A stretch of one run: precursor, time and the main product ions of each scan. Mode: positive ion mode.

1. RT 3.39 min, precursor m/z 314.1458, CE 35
137.0464/1.000

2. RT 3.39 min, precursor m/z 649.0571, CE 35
112.8963/1.000
153.0056/0.015
187.0591/0.014
307.0451/0.109
337.7660/0.015
345.0013/0.393
380.9789/0.019
385.6590/0.014
394.2745/0.016
497.2299/0.021

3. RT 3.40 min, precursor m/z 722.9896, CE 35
112.8962/0.044
175.0023/0.038
255.7944/0.032
273.8991/0.027
273.9189/0.028
307.0452/1.000
345.0016/0.304
366.0088/0.030
418.9343/0.141
646.5848/0.031
651.0381/0.066

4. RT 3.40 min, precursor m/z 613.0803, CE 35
57.0193/0.016
60.0727/0.016
67.9786/0.015
100.0586/0.016
190.7956/0.015
212.9582/0.081
267.7469/0.015
323.1376/0.018
345.0012/1.000
477.0367/0.018

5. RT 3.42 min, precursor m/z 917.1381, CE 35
58.0494/0.017
112.8963/1.000
180.9031/0.015
202.1204/0.019
301.8699/0.018
307.0453/0.138
316.6616/0.019
345.0012/0.894
380.9786/0.228
548.8267/0.020
584.9517/0.024
585.9509/0.019
613.0864/0.030
691.4370/0.020
699.8130/0.022
749.3592/0.022
783.8706/0.020
786.0873/0.019
816.1597/0.024

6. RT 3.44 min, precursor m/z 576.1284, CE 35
175.0024/0.113
176.0059/0.018
307.0452/1.000
308.0487/0.580
309.0445/0.023

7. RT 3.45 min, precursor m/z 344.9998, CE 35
141.1019/0.158
212.9581/0.190
257.0686/0.151
297.1238/0.177
345.0015/1.000

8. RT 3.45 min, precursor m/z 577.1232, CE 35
53.9334/0.025
92.9343/0.026
175.0019/0.044
177.0001/0.100
307.0452/0.354
308.0487/0.288
309.0433/1.000

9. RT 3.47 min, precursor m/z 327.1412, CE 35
59.0608/1.000
137.0464/0.042

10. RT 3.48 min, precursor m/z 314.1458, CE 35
137.0464/1.000

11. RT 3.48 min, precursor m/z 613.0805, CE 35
53.9204/0.015
53.9570/0.015
60.0682/0.015
212.9583/0.106
275.8094/0.019
345.0012/1.000
348.1027/0.016
355.9825/0.015
493.1241/0.019

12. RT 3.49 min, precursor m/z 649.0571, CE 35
63.9884/0.016
74.0937/0.014
112.8963/1.000
173.8588/0.014
185.0030/0.016
212.9588/0.016
307.0446/0.099
344.9773/0.024
345.0013/0.403
380.9795/0.017
485.5136/0.017

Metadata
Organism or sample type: Vibrio cholerae
MS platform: Thermo Fusion Orbitrap
Material: bacterial cells
Strain: N16961 background
Method: hilic pos
Run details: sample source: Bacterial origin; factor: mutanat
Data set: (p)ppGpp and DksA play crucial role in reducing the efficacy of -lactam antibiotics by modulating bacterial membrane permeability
